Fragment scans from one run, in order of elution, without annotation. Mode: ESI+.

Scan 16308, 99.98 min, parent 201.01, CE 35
200.62 (999)
154.77 (12)

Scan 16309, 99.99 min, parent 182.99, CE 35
153.83 (999)
164.81 (595)
162.14 (386)

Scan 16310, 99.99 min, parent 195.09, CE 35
194.74 (999)
177.14 (1)
178.07 (1)
138.90 (1)
153.05 (1)
192.85 (1)
148.86 (1)

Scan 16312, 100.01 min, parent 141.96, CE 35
141.68 (999)
139.83 (1)
123.96 (1)

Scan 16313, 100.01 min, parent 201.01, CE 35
182.81 (999)
191.24 (62)

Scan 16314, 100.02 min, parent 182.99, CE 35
164.95 (999)

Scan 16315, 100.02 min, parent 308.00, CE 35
307.62 (999)
266.74 (7)
290.78 (3)
284.85 (1)
279.79 (1)
272.25 (1)
272.94 (1)
230.91 (1)
261.83 (1)
253.95 (1)
230.00 (1)
186.93 (1)

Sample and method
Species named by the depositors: Solanum lycopersicum
Acquired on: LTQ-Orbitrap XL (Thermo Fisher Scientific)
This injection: ecotype: Micro-Tom; dev stage: stage 1 fruit; organism: Solanum lycopersicum; cultivar: Micro-Tom; tissue: fruit
Data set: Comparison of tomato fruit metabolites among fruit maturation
